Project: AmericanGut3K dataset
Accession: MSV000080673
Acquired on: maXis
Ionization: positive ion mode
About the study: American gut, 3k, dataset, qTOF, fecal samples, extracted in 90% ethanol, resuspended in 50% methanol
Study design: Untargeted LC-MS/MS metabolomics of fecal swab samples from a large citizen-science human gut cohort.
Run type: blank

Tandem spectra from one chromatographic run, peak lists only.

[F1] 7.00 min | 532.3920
ProductMz | abundance
:-: | :-:
116.8863 | 97
117.0910 | 1000
118.0919 | 94
145.0164 | 85
146.1135 | 85
160.1430 | 81
174.9505 | 85
175.1338 | 649
176.1314 | 81
204.1552 | 160
233.1742 | 317
260.1367 | 78
317.2452 | 103
349.2743 | 125
363.2263 | 107
367.2790 | 103
389.1574 | 113
417.2682 | 110
441.0528 | 94
478.9554 | 85
530.4130 | 81
530.5183 | 110

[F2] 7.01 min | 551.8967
ProductMz | abundance
:-: | :-:
115.1037 | 628
127.0220 | 907
187.1105 | 698
187.1537 | 628
191.0899 | 628
215.1439 | 651
229.0448 | 744
231.1640 | 744
233.1782 | 674
234.0833 | 674
355.2059 | 791
445.2517 | 954
446.2055 | 768
451.2296 | 674
469.3151 | 791
474.1973 | 698
474.7492 | 1000
477.0963 | 860
488.8586 | 930
509.4309 | 954
523.4156 | 860
532.9003 | 768

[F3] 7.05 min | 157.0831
ProductMz | abundance
:-: | :-:
95.0825 | 81
113.0720 | 110
119.9470 | 97
137.9679 | 53
157.0830 | 1000

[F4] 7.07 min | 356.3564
ProductMz | abundance
:-: | :-:
81.0730 | 234
97.0458 | 194
97.0978 | 119
113.0780 | 291
149.1360 | 145
184.1700 | 128
196.0204 | 128
227.2178 | 141
244.2542 | 119
249.1014 | 150
285.9784 | 106
313.2913 | 115
330.7963 | 123
330.9237 | 123
331.3040 | 278
331.7690 | 110
332.3053 | 128
337.2776 | 110
338.3039 | 185
338.3414 | 1000
340.3606 | 154
354.3170 | 150

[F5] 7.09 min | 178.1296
ProductMz | abundance
:-: | :-:
102.9481 | 247
117.9334 | 218
119.0494 | 1000
120.0552 | 158
158.9660 | 267
166.9742 | 317
176.1174 | 346

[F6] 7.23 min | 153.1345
ProductMz | abundance
:-: | :-:
113.9645 | 47
131.9772 | 62
142.9765 | 75
153.1384 | 1000

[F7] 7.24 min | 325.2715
ProductMz | abundance
:-: | :-:
77.0052 | 69
88.0751 | 63
111.1198 | 84
121.1002 | 75
133.0847 | 78
137.0069 | 63
141.0911 | 57
142.9532 | 60
173.0783 | 108
180.9439 | 81
223.1346 | 72
236.2017 | 63
247.1886 | 117
263.8844 | 75
279.0320 | 72
280.8883 | 69
282.2799 | 69
295.8208 | 135
303.1115 | 57
314.7257 | 87
323.1296 | 114
325.2714 | 1000

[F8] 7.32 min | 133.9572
ProductMz | abundance
:-: | :-:
91.9388 | 29
105.0658 | 44
105.9491 | 25
106.0673 | 29
110.9427 | 33
122.9627 | 44
123.9636 | 1000
133.9591 | 574

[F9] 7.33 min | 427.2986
ProductMz | abundance
:-: | :-:
121.1057 | 50
137.1367 | 54
164.0718 | 74
192.0071 | 68
199.1772 | 72
207.0291 | 52
207.8102 | 79
233.1763 | 54
242.2941 | 47
250.1570 | 79
290.0897 | 56
311.3028 | 59
324.3319 | 52
325.1513 | 47
340.3341 | 54
346.0623 | 36
357.8462 | 43
369.2983 | 45
382.3277 | 79
386.3131 | 59
425.3595 | 117
427.3023 | 1000

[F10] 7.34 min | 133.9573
ProductMz | abundance
:-: | :-:
92.9273 | 39
105.9537 | 46
117.0895 | 74
119.9476 | 63
122.9679 | 127
123.9636 | 1000
133.9594 | 435

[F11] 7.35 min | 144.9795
ProductMz | abundance
:-: | :-:
103.9555 | 16
121.9655 | 1000
122.9680 | 16
123.9637 | 17
131.9611 | 548
132.9628 | 12
133.9586 | 11
144.9816 | 483

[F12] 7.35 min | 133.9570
ProductMz | abundance
:-: | :-:
89.0606 | 25
123.9633 | 1000
131.9585 | 23
133.9583 | 525
